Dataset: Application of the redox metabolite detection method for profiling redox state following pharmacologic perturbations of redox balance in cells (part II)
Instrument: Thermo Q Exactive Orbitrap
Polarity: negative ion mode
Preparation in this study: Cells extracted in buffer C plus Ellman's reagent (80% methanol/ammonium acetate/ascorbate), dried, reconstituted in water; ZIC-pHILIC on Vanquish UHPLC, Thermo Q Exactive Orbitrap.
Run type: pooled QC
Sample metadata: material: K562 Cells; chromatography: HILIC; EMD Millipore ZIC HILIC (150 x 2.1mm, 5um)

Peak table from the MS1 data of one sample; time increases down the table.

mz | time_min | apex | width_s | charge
338.990 | 10.84 | 1.5e5 | 19 | -
323.063 | 10.84 | 1.5e5 | 12 | -
171.103 | 10.84 | 1.4e5 | 169 | -
395.969 | 10.84 | 1.4e5 | 22 | -
353.508 | 10.84 | 1.3e5 | 11 | -
345.024 | 10.84 | 1.3e5 | 9 | -
215.033 | 10.84 | 1.1e5 | 11 | -
467.046 | 10.84 | 1.1e5 | 18 | -
223.029 | 10.84 | 1.0e5 | 31 | -
239.077 | 10.84 | 9.7e4 | 9 | -
549.063 | 10.84 | 9.5e4 | 10 | -
275.041 | 10.84 | 8.0e4 | 6 | -
519.053 | 10.84 | 7.8e4 | 12 | -
263.039 | 10.84 | 7.3e4 | 6 | -
230.997 | 10.84 | 7.1e4 | 16 | -
396.084 | 10.84 | 6.7e4 | 9 | -
361.453 | 10.84 | 6.5e4 | 6 | -
264.952 | 10.84 | 6.4e4 | 16 | -
484.988 | 10.84 | 6.2e4 | 9 | -
683.419 | 10.84 | 6.0e4 | 4 | -
364.057 | 10.84 | 5.9e4 | 6 | -
342.523 | 10.86 | 1.2e5 | 5 | -
379.070 | 10.86 | 8.3e4 | 7 | -
387.011 | 10.87 | 9.1e5 | 11 | 1
603.967 | 10.87 | 6.0e5 | 12 | -
254.914 | 10.87 | 5.9e5 | 10 | -
96.960 | 10.87 | 3.5e5 | 19 | -
395.065 | 10.87 | 3.3e5 | 10 | 1
708.025 | 10.87 | 3.1e5 | 11 | -
311.169 | 10.87 | 3.0e5 | 19 | 1
325.185 | 10.87 | 2.8e5 | 27 | 1
285.997 | 10.87 | 2.6e5 | 12 | -
235.014 | 10.87 | 2.3e5 | 9 | -
170.997 | 10.87 | 2.1e5 | 48 | -
365.054 | 10.87 | 1.5e5 | 6 | -
270.986 | 10.87 | 1.4e5 | 10 | -
351.058 | 10.87 | 1.4e5 | 10 | -
339.201 | 10.87 | 1.4e5 | 17 | -
166.044 | 10.87 | 1.2e5 | 11 | -
235.171 | 10.87 | 1.1e5 | 95 | -
385.063 | 10.87 | 1.0e5 | 12 | -
417.008 | 10.87 | 1.0e5 | 12 | -
313.463 | 10.87 | 8.8e4 | 4 | -
496.934 | 10.87 | 8.6e4 | 11 | -
396.962 | 10.87 | 8.6e4 | 9 | -
394.068 | 10.87 | 8.4e4 | 11 | -
199.001 | 10.87 | 8.4e4 | 13 | -
95.980 | 10.87 | 8.0e4 | 81 | -
195.051 | 10.87 | 7.3e4 | 9 | -
290.000 | 10.87 | 7.1e4 | 6 | -
523.999 | 10.87 | 6.9e4 | 9 | -
145.062 | 10.87 | 6.9e4 | 17 | -
358.126 | 10.87 | 6.8e4 | 13 | -
437.034 | 10.87 | 6.7e4 | 13 | -
263.003 | 10.87 | 6.7e4 | 9 | -
559.910 | 10.87 | 6.5e4 | 11 | -
674.930 | 10.87 | 6.0e4 | 11 | 2
245.039 | 10.87 | 6.0e4 | 6 | -
626.937 | 10.89 | 1.9e5 | 14 | -
428.027 | 10.89 | 1.4e5 | 15 | -
565.963 | 10.89 | 1.1e5 | 15 | -
573.951 | 10.89 | 6.0e4 | 11 | -
394.966 | 10.91 | 7.7e5 | 35 | -
723.915 | 10.91 | 5.9e5 | 17 | 1
264.474 | 10.91 | 4.7e5 | 13 | -
312.464 | 10.91 | 3.7e5 | 9 | 2
641.915 | 10.91 | 2.6e5 | 15 | -
84.009 | 10.91 | 1.9e5 | 130 | -
524.962 | 10.91 | 1.4e5 | 12 | -
370.980 | 10.91 | 1.3e5 | 11 | -
633.931 | 10.91 | 1.1e5 | 5 | -
422.231 | 10.91 | 7.5e4 | 14 | -
410.485 | 10.91 | 7.4e4 | 6 | -
309.047 | 10.91 | 7.3e4 | 11 | -
821.897 | 10.91 | 7.2e4 | 13 | -
278.952 | 10.91 | 7.1e4 | 5 | -
309.102 | 10.91 | 7.0e4 | 16 | -
254.698 | 10.91 | 6.9e4 | 4 | -
320.453 | 10.91 | 6.5e4 | 9 | -
449.034 | 10.91 | 6.2e4 | 7 | -
158.921 | 10.91 | 6.0e4 | 9 | -
321.047 | 10.91 | 5.8e4 | 14 | -
516.974 | 10.93 | 5.9e5 | 12 | 2
392.904 | 10.93 | 2.6e5 | 16 | 1
261.008 | 10.95 | 9.0e5 | 12 | 1
134.047 | 10.95 | 7.1e5 | 19 | -
535.037 | 10.95 | 6.9e5 | 9 | 1
90.971 | 10.95 | 4.8e5 | 28 | -
112.988 | 10.95 | 1.9e5 | 6 | -
627.935 | 10.95 | 1.8e5 | 13 | -
152.927 | 10.95 | 1.4e5 | 35 | -
576.951 | 10.95 | 1.0e5 | 11 | -
122.033 | 10.95 | 1.0e5 | 72 | -
126.499 | 10.95 | 9.3e4 | 13 | -
584.941 | 10.95 | 8.1e4 | 6 | -
103.004 | 10.95 | 7.8e4 | 11 | -
604.970 | 10.95 | 7.0e4 | 13 | -
626.441 | 10.95 | 6.7e4 | 9 | -
98.967 | 10.95 | 5.9e4 | 15 | -
647.921 | 10.95 | 5.8e4 | 22 | -
543.935 | 10.97 | 3.7e5 | 13 | -
561.948 | 10.97 | 2.0e5 | 16 | -
226.997 | 10.97 | 1.2e5 | 14 | -
383.027 | 10.98 | 3.6e5 | 13 | 1
545.969 | 10.98 | 3.2e5 | 12 | 1
506.020 | 10.98 | 2.9e5 | 12 | -
182.997 | 10.98 | 2.1e5 | 17 | -
203.068 | 10.98 | 1.8e5 | 13 | -
271.464 | 10.98 | 1.8e5 | 10 | -
497.056 | 10.98 | 1.7e5 | 12 | -
739.893 | 10.98 | 1.6e5 | 19 | -
533.207 | 10.98 | 1.2e5 | 21 | 1
792.050 | 10.98 | 1.2e5 | 11 | -
469.030 | 10.98 | 1.0e5 | 11 | -
119.035 | 10.98 | 9.7e4 | 13 | -
365.037 | 10.98 | 9.4e4 | 10 | -
335.158 | 10.98 | 8.7e4 | 10 | -
558.913 | 10.98 | 7.8e4 | 13 | -
689.059 | 10.98 | 6.2e4 | 13 | -
642.918 | 10.98 | 6.1e4 | 14 | -
364.992 | 10.98 | 5.7e4 | 11 | -
346.057 | 11.00 | 2.2e5 | 26 | -
629.251 | 11.00 | 1.2e5 | 18 | 1
546.503 | 11.02 | 1.5e5 | 13 | 2
440.999 | 11.02 | 7.8e4 | 21 | -
144.111 | 11.02 | 7.4e4 | 100 | -
544.938 | 11.02 | 6.4e4 | 11 | -
547.222 | 11.02 | 6.1e4 | 15 | 1
273.025 | 11.04 | 9.6e4 | 19 | -
565.085 | 11.04 | 8.8e4 | 13 | -
549.939 | 11.04 | 6.8e4 | 16 | 1
272.000 | 11.05 | 2.4e5 | 13 | -
252.491 | 11.05 | 1.5e5 | 18 | -
304.992 | 11.05 | 7.9e4 | 6 | -
323.029 | 11.05 | 7.0e4 | 17 | -
500.973 | 11.05 | 6.5e4 | 13 | -
137.034 | 11.09 | 4.3e5 | 24 | -
152.986 | 11.09 | 4.0e5 | 13 | -
415.037 | 11.09 | 3.7e5 | 17 | 1
80.965 | 11.09 | 2.6e5 | 24 | -
88.988 | 11.09 | 2.4e5 | 57 | -
587.031 | 11.09 | 2.3e5 | 12 | 1
304.982 | 11.09 | 2.1e5 | 22 | -
536.960 | 11.09 | 2.0e5 | 12 | 1
519.191 | 11.09 | 1.3e5 | 16 | -
453.021 | 11.09 | 1.1e5 | 11 | -
391.034 | 11.09 | 1.0e5 | 20 | -
735.988 | 11.09 | 7.2e4 | 13 | -
212.003 | 11.09 | 6.8e4 | 102 | -
554.494 | 11.09 | 6.2e4 | 9 | -
308.979 | 11.11 | 2.9e5 | 13 | 1
289.116 | 11.13 | 8.9e5 | 10 | 1
438.983 | 11.13 | 5.0e5 | 12 | 1
685.011 | 11.13 | 3.4e5 | 12 | -
135.036 | 11.13 | 2.9e5 | 11 | -
228.997 | 11.13 | 2.1e5 | 20 | -
135.035 | 11.13 | 2.1e5 | 24 | -
326.974 | 11.13 | 2.1e5 | 33 | -
456.994 | 11.13 | 1.7e5 | 15 | 1
565.096 | 11.13 | 1.4e5 | 13 | -
328.938 | 11.13 | 1.4e5 | 21 | -
527.066 | 11.13 | 1.3e5 | 16 | -
157.012 | 11.13 | 8.7e4 | 37 | -
782.990 | 11.13 | 8.7e4 | 13 | -
271.105 | 11.13 | 8.5e4 | 7 | -
387.093 | 11.13 | 8.2e4 | 12 | -
211.002 | 11.13 | 7.8e4 | 20 | -
111.020 | 11.13 | 7.4e4 | 24 | -
134.988 | 11.13 | 6.2e4 | 13 | -
189.052 | 11.16 | 4.2e5 | 15 | -
745.901 | 11.16 | 7.8e4 | 24 | -
437.019 | 11.16 | 7.2e4 | 11 | -
168.013 | 11.16 | 7.1e4 | 92 | -
346.949 | 11.16 | 7.0e4 | 27 | -
351.038 | 11.16 | 6.4e4 | 18 | -
536.069 | 11.18 | 2.7e5 | 10 | 1
742.072 | 11.20 | 2.3e5 | 13 | 1
135.971 | 11.20 | 2.3e5 | 98 | -
407.028 | 11.20 | 2.2e5 | 23 | 1
295.886 | 11.20 | 1.4e5 | 11 | -
137.987 | 11.20 | 7.2e4 | 24 | -
362.051 | 11.22 | 1.2e5 | 12 | -
426.956 | 11.24 | 4.1e5 | 33 | 1
425.040 | 11.24 | 2.6e5 | 30 | 1
178.051 | 11.24 | 1.8e5 | 13 | -
417.022 | 11.24 | 1.7e5 | 12 | -
112.988 | 11.24 | 1.4e5 | 17 | -
197.977 | 11.24 | 1.3e5 | 20 | -
309.507 | 11.24 | 1.1e5 | 10 | -
332.063 | 11.24 | 1.0e5 | 9 | -
424.042 | 11.24 | 6.9e4 | 26 | -
349.055 | 11.27 | 2.8e5 | 17 | 1
368.009 | 11.27 | 8.5e4 | 12 | -
124.007 | 11.27 | 6.4e4 | 22 | -
579.075 | 11.27 | 6.0e4 | 8 | -
467.045 | 11.29 | 5.8e5 | 11 | 1
574.938 | 11.29 | 7.4e4 | 11 | -
254.991 | 11.31 | 7.2e5 | 12 | 1
519.053 | 11.31 | 4.3e5 | 9 | 1
563.115 | 11.31 | 3.8e5 | 9 | 1
175.036 | 11.31 | 3.4e5 | 13 | -
132.030 | 11.31 | 3.3e5 | 13 | -
378.982 | 11.31 | 2.5e5 | 12 | 1
476.959 | 11.31 | 2.0e5 | 11 | -
523.058 | 11.31 | 1.7e5 | 12 | -
199.001 | 11.31 | 1.3e5 | 13 | -
685.115 | 11.31 | 1.1e5 | 9 | 1
130.033 | 11.31 | 1.0e5 | 9 | -
489.027 | 11.31 | 9.5e4 | 10 | -
151.039 | 11.31 | 9.4e4 | 30 | -
325.066 | 11.31 | 9.1e4 | 9 | -
447.064 | 11.31 | 8.9e4 | 14 | -
788.004 | 11.31 | 7.9e4 | 13 | -
415.006 | 11.31 | 7.1e4 | 9 | -
766.024 | 11.31 | 7.1e4 | 11 | -
545.040 | 11.31 | 7.0e4 | 10 | -
511.106 | 11.31 | 6.8e4 | 10 | -
498.941 | 11.31 | 6.7e4 | 7 | -
362.998 | 11.33 | 5.0e5 | 10 | 1
445.016 | 11.33 | 4.8e5 | 11 | 1
459.067 | 11.33 | 1.4e5 | 9 | 1
489.077 | 11.34 | 6.6e5 | 9 | 1
154.975 | 11.34 | 5.1e5 | 13 | -
400.994 | 11.34 | 2.5e5 | 12 | 1
340.969 | 11.34 | 1.6e5 | 10 | -
416.954 | 11.34 | 6.7e4 | 14 | -
399.998 | 11.34 | 6.0e4 | 13 | -
121.030 | 11.38 | 1.0e6 | 9 | -
89.024 | 11.38 | 9.1e5 | 7 | -
370.980 | 11.38 | 7.7e5 | 11 | 1
373.101 | 11.38 | 2.8e5 | 13 | 1
372.004 | 11.38 | 2.4e5 | 13 | 1
155.000 | 11.38 | 1.3e5 | 33 | -
338.990 | 11.38 | 1.2e5 | 13 | -
557.998 | 11.38 | 7.9e4 | 12 | 1
427.006 | 11.38 | 6.8e4 | 11 | -
347.003 | 11.38 | 6.6e4 | 11 | -
359.004 | 11.38 | 5.8e4 | 15 | -
241.012 | 11.40 | 6.8e5 | 12 | -
371.539 | 11.42 | 3.1e5 | 13 | 2
275.089 | 11.42 | 2.5e5 | 12 | 1
368.060 | 11.42 | 1.5e5 | 11 | -
201.136 | 11.42 | 1.2e5 | 20 | -
206.968 | 11.42 | 1.2e5 | 22 | -
118.051 | 11.42 | 7.3e4 | 57 | -
142.999 | 11.42 | 7.2e4 | 35 | -
241.060 | 11.44 | 1.9e5 | 22 | -
282.963 | 11.44 | 1.7e5 | 19 | -
304.945 | 11.44 | 1.2e5 | 20 | -
361.019 | 11.44 | 1.1e5 | 16 | -
402.922 | 11.44 | 1.1e5 | 17 | -
744.088 | 11.45 | 3.4e5 | 17 | 1
402.012 | 11.45 | 3.0e5 | 20 | 1
275.018 | 11.45 | 1.0e5 | 10 | -
282.953 | 11.45 | 8.0e4 | 20 | -
440.133 | 11.47 | 3.4e5 | 13 | 1
353.009 | 11.47 | 1.0e5 | 17 | 1
289.068 | 11.47 | 7.3e4 | 12 | -
219.563 | 11.49 | 2.7e5 | 15 | -
112.988 | 11.49 | 1.2e5 | 7 | -
133.014 | 11.53 | 7.5e5 | 15 | -
89.024 | 11.53 | 7.0e5 | 22 | -
643.120 | 11.53 | 2.3e5 | 15 | 1
395.024 | 11.53 | 1.9e5 | 22 | -
321.055 | 11.53 | 8.9e4 | 14 | 2
206.031 | 11.53 | 7.1e4 | 15 | -
348.956 | 11.55 | 6.2e4 | 35 | -
91.022 | 11.56 | 9.5e5 | 15 | -
149.009 | 11.56 | 2.9e5 | 15 | -
117.019 | 11.56 | 2.6e5 | 70 | -
412.883 | 11.56 | 1.3e5 | 41 | -
434.865 | 11.56 | 1.1e5 | 24 | -
185.155 | 11.56 | 5.7e4 | 92 | -
336.888 | 11.58 | 1.6e5 | 27 | -
121.030 | 11.60 | 1.1e6 | 15 | -
136.962 | 11.60 | 6.6e4 | 31 | -
146.046 | 11.63 | 2.6e5 | 15 | -
367.053 | 11.63 | 2.3e5 | 28 | -
197.977 | 11.63 | 1.4e5 | 31 | -
190.036 | 11.63 | 9.0e4 | 15 | -
174.041 | 11.63 | 8.7e4 | 33 | -
532.842 | 11.63 | 7.1e4 | 21 | -
197.974 | 11.63 | 6.3e4 | 20 | -
338.067 | 11.67 | 1.4e5 | 11 | 1
220.900 | 11.67 | 1.1e5 | 27 | -
224.916 | 11.67 | 6.3e4 | 25 | -
308.058 | 11.67 | 6.3e4 | 46 | -
199.970 | 11.71 | 7.5e5 | 15 | -
168.982 | 11.71 | 4.2e5 | 11 | -
166.023 | 11.71 | 2.4e5 | 70 | -
465.983 | 11.71 | 2.3e5 | 16 | 1
205.036 | 11.71 | 2.1e5 | 15 | -
112.988 | 11.71 | 1.1e5 | 13 | -
158.944 | 11.71 | 1.0e5 | 31 | -
201.965 | 11.71 | 8.0e4 | 15 | -
143.035 | 11.71 | 7.5e4 | 70 | -
187.025 | 11.71 | 7.4e4 | 15 | -
103.999 | 11.71 | 6.6e4 | 65 | -
374.998 | 11.73 | 6.2e5 | 10 | 1
359.003 | 11.74 | 4.0e5 | 12 | 1
352.969 | 11.74 | 1.9e5 | 11 | 1
562.949 | 11.74 | 1.6e5 | 13 | 1
197.978 | 11.74 | 1.5e5 | 28 | -
198.918 | 11.74 | 1.5e5 | 41 | -
384.912 | 11.74 | 7.3e4 | 9 | -
385.063 | 11.74 | 7.3e4 | 27 | -
260.893 | 11.74 | 6.5e4 | 17 | -
192.920 | 11.74 | 5.8e4 | 33 | -
334.958 | 11.76 | 6.9e5 | 10 | 1
343.008 | 11.76 | 2.2e5 | 11 | 1
377.014 | 11.78 | 4.6e5 | 16 | 1
237.125 | 11.78 | 2.4e5 | 108 | -
236.024 | 11.78 | 1.7e5 | 11 | 1
148.965 | 11.78 | 1.2e5 | 13 | -
244.953 | 11.78 | 1.1e5 | 11 | -
286.934 | 11.78 | 9.4e4 | 11 | -
264.952 | 11.78 | 9.2e4 | 10 | -
225.538 | 11.78 | 8.5e4 | 10 | -
279.036 | 11.78 | 7.5e4 | 11 | -
409.100 | 11.78 | 6.6e4 | 19 | 1
655.112 | 11.78 | 6.1e4 | 11 | 1
294.984 | 11.78 | 5.9e4 | 28 | -
633.130 | 11.80 | 3.0e5 | 12 | 1
452.083 | 11.80 | 2.1e5 | 12 | 1
305.069 | 11.82 | 8.1e5 | 15 | 2
152.989 | 11.82 | 3.0e5 | 59 | -
731.108 | 11.82 | 1.5e5 | 11 | -
709.126 | 11.82 | 9.9e4 | 15 | -
617.156 | 11.82 | 8.2e4 | 12 | 1
380.544 | 11.82 | 8.1e4 | 17 | -
98.025 | 11.82 | 7.1e4 | 96 | -
219.969 | 11.82 | 6.5e4 | 33 | -
306.067 | 11.82 | 6.4e4 | 10 | 2
156.943 | 11.82 | 6.0e4 | 31 | -
588.077 | 11.85 | 5.5e5 | 12 | 1
179.020 | 11.85 | 2.6e5 | 15 | -
275.089 | 11.85 | 1.2e5 | 11 | -
154.062 | 11.85 | 1.0e5 | 13 | -
293.534 | 11.85 | 8.1e4 | 13 | -
265.020 | 11.87 | 1.7e5 | 9 | -
313.005 | 11.87 | 8.2e4 | 25 | -
91.022 | 11.89 | 9.5e5 | 13 | -
208.947 | 11.89 | 1.1e5 | 11 | -
100.988 | 11.89 | 9.4e4 | 28 | -
281.015 | 11.89 | 6.9e4 | 8 | -
273.002 | 11.91 | 1.0e5 | 10 | -
89.024 | 11.93 | 5.6e5 | 22 | -
186.965 | 11.93 | 1.3e5 | 11 | -
261.073 | 11.95 | 4.7e5 | 12 | 1
602.921 | 11.95 | 3.2e5 | 7 | -
275.018 | 11.96 | 1.1e6 | 13 | 1
370.970 | 11.96 | 1.1e5 | 6 | -
542.890 | 11.96 | 8.4e4 | 10 | -
564.916 | 11.96 | 7.5e4 | 4 | -
550.923 | 11.96 | 7.4e4 | 6 | -
300.951 | 11.96 | 6.8e4 | 9 | -
282.953 | 11.98 | 5.5e5 | 8 | -
264.943 | 11.98 | 4.5e5 | 7 | -
493.947 | 11.98 | 3.2e5 | 9 | 2
501.935 | 11.98 | 1.1e5 | 8 | -
603.909 | 11.98 | 6.3e4 | 7 | -
372.986 | 12.00 | 5.2e5 | 11 | 1
272.992 | 12.00 | 4.5e5 | 9 | 1
520.908 | 12.00 | 3.6e5 | 11 | 1
306.998 | 12.00 | 3.2e5 | 8 | 1
247.057 | 12.00 | 3.1e5 | 10 | 1
496.989 | 12.00 | 2.6e5 | 15 | 1
194.937 | 12.00 | 2.5e5 | 11 | -
304.982 | 12.00 | 2.4e5 | 5 | -
204.999 | 12.00 | 1.3e5 | 17 | -
176.927 | 12.00 | 1.0e5 | 9 | -
229.047 | 12.00 | 1.0e5 | 11 | -
158.925 | 12.00 | 9.4e4 | 20 | -
526.911 | 12.00 | 9.1e4 | 11 | 1
553.924 | 12.00 | 7.8e4 | 8 | 1
561.912 | 12.00 | 6.3e4 | 9 | -
268.997 | 12.02 | 2.2e5 | 13 | 1
492.933 | 12.02 | 1.9e5 | 16 | -
522.942 | 12.02 | 8.0e4 | 12 | 1
98.956 | 12.04 | 8.4e5 | 7 | -
138.971 | 12.04 | 4.7e5 | 9 | -
323.029 | 12.04 | 3.9e5 | 15 | 1
988.915 | 12.04 | 1.8e5 | 11 | 1
297.048 | 12.04 | 1.8e5 | 187 | -
252.960 | 12.04 | 1.7e5 | 11 | 2
111.020 | 12.04 | 1.7e5 | 20 | -
392.904 | 12.04 | 1.7e5 | 16 | 1
359.990 | 12.04 | 1.5e5 | 10 | -
308.979 | 12.04 | 7.2e4 | 27 | -
302.967 | 12.04 | 6.3e4 | 11 | -
602.912 | 12.05 | 6.0e5 | 13 | 1
618.881 | 12.05 | 1.8e5 | 16 | -
91.022 | 12.07 | 9.1e5 | 7 | -
143.108 | 12.07 | 6.4e5 | 98 | -
442.018 | 12.07 | 3.6e5 | 20 | 1
966.936 | 12.07 | 3.5e5 | 11 | 1
604.896 | 12.07 | 1.1e5 | 10 | -
112.988 | 12.07 | 9.8e4 | 26 | -
211.002 | 12.07 | 9.4e4 | 22 | -
241.012 | 12.07 | 7.0e4 | 7 | -
